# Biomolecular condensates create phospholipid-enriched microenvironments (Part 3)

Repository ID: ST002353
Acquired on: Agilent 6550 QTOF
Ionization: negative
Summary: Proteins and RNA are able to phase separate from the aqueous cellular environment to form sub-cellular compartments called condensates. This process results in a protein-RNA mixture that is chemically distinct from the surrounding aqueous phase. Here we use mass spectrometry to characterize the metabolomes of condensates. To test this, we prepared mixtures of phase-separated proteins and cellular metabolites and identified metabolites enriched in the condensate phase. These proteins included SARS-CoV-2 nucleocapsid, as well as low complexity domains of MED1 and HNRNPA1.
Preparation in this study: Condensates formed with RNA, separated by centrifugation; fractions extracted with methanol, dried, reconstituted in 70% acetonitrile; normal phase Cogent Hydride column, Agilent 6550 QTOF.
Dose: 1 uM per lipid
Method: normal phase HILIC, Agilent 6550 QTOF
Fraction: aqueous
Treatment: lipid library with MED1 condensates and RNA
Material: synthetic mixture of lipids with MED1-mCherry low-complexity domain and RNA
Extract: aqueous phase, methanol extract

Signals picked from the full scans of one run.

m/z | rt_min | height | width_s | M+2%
455.018 | 1.59 | 1.2e4 | 5 | -
225.009 | 1.59 | 1.1e4 | 6 | -
392.022 | 1.59 | 1.1e4 | 7 | -
423.021 | 1.59 | 1.1e4 | 4 | -
457.210 | 1.59 | 1.1e4 | 5 | -
401.958 | 1.60 | 3.0e4 | 5 | -
329.037 | 1.60 | 2.6e4 | 24 | -
376.055 | 1.60 | 2.2e4 | 7 | -
367.168 | 1.60 | 1.6e4 | 4 | -
116.929 | 1.60 | 1.3e4 | 23 | -
140.987 | 1.60 | 1.1e4 | 13 | -
381.010 | 1.62 | 3.3e4 | 5 | -
919.228 | 1.62 | 3.0e4 | 11 | -
627.137 | 1.62 | 3.0e4 | 13 | -
257.019 | 1.62 | 2.8e4 | 4 | -
422.296 | 1.62 | 2.7e4 | 10 | -
331.186 | 1.62 | 2.2e4 | 6 | -
328.169 | 1.62 | 2.1e4 | 11 | -
183.033 | 1.62 | 1.7e4 | 17 | -
248.020 | 1.62 | 1.5e4 | 8 | -
197.011 | 1.62 | 1.4e4 | 9 | -
162.020 | 1.62 | 1.4e4 | 25 | -
283.035 | 1.62 | 1.3e4 | 4 | -
448.032 | 1.62 | 1.1e4 | 5 | -
346.013 | 1.62 | 1.0e4 | 4 | -
282.040 | 1.64 | 3.5e4 | 10 | -
340.045 | 1.64 | 2.8e4 | 10 | -
298.035 | 1.64 | 2.1e4 | 5 | -
411.016 | 1.64 | 1.8e4 | 5 | -
342.026 | 1.64 | 1.7e4 | 4 | -
327.141 | 1.64 | 1.5e4 | 5 | -
119.947 | 1.64 | 1.5e4 | 6 | -
217.072 | 1.64 | 1.3e4 | 4 | -
161.021 | 1.64 | 1.3e4 | 13 | -
181.017 | 1.64 | 1.2e4 | 8 | -
126.905 | 1.64 | 1.2e4 | 4 | -
456.023 | 1.65 | 3.3e4 | 4 | -
577.040 | 1.65 | 2.1e4 | 5 | -
626.035 | 1.65 | 1.8e4 | 4 | -
409.005 | 1.65 | 1.8e4 | 12 | -
335.038 | 1.65 | 1.7e4 | 6 | -
233.078 | 1.77 | 3.6e4 | 50 | -
302.029 | 1.78 | 2.4e4 | 13 | -
252.942 | 1.82 | 2.7e4 | 9 | -
447.134 | 1.83 | 3.0e4 | 5 | -
239.053 | 1.85 | 3.7e4 | 32 | -
319.115 | 1.85 | 2.6e4 | 17 | -
261.073 | 1.87 | 2.5e4 | 19 | -
369.058 | 1.88 | 3.2e4 | 30 | -
257.925 | 1.92 | 3.0e4 | 16 | -
335.902 | 1.93 | 2.3e4 | 12 | -
392.059 | 1.95 | 3.6e4 | 21 | -
121.030 | 1.95 | 2.9e4 | 9 | -
417.071 | 1.97 | 3.7e4 | 38 | -
358.054 | 1.97 | 3.1e4 | 46 | -
132.955 | 1.97 | 2.3e4 | 11 | -
325.182 | 1.97 | 2.2e4 | 27 | -
282.041 | 1.98 | 3.4e4 | 33 | -
298.061 | 1.98 | 3.2e4 | 17 | -
329.155 | 1.98 | 2.6e4 | 40 | -
261.016 | 1.98 | 2.3e4 | 11 | -
184.020 | 2.00 | 3.4e4 | 12 | -
173.056 | 2.00 | 3.2e4 | 53 | -
182.998 | 2.00 | 2.8e4 | 17 | -
252.016 | 2.00 | 2.7e4 | 28 | -
96.960 | 2.00 | 2.5e4 | 12 | -
249.979 | 2.00 | 2.2e4 | 28 | -
921.330 | 2.02 | 3.5e4 | 30 | -
340.046 | 2.02 | 3.0e4 | 30 | -
194.906 | 2.02 | 2.3e4 | 5 | -
245.103 | 2.03 | 3.2e4 | 35 | -
675.107 | 2.08 | 3.6e4 | 4 | -
144.992 | 2.08 | 1.7e4 | 4 | -
252.942 | 2.10 | 2.1e4 | 16 | -
342.003 | 2.12 | 3.1e4 | 39 | -
693.397 | 2.15 | 2.5e4 | 28 | -
218.942 | 2.17 | 2.1e4 | 25 | -
325.045 | 2.18 | 2.7e4 | 28 | -
389.192 | 2.18 | 1.9e4 | 23 | -
305.037 | 2.25 | 2.9e4 | 11 | -
239.047 | 2.25 | 1.7e4 | 5 | -
376.224 | 2.28 | 2.0e4 | 4 | -
96.922 | 2.30 | 1.8e4 | 26 | -
314.064 | 2.30 | 1.4e4 | 14 | -
390.187 | 2.31 | 2.3e4 | 25 | -
279.044 | 2.31 | 2.3e4 | 26 | -
301.068 | 2.33 | 3.2e4 | 17 | -
330.055 | 2.33 | 1.9e4 | 19 | -
140.976 | 2.35 | 3.8e4 | 47 | -
809.561 | 2.35 | 2.6e4 | 26 | -
328.168 | 2.35 | 2.4e4 | 39 | -
244.058 | 2.35 | 2.1e4 | 8 | -
244.040 | 2.35 | 1.9e4 | 10 | -
411.036 | 2.35 | 1.9e4 | 21 | -
214.044 | 2.35 | 1.9e4 | 14 | -
89.970 | 2.35 | 1.8e4 | 38 | -
433.218 | 2.35 | 1.6e4 | 15 | -
347.145 | 2.35 | 1.4e4 | 8 | -
248.129 | 2.36 | 2.8e4 | 10 | -
269.046 | 2.36 | 2.7e4 | 8 | -
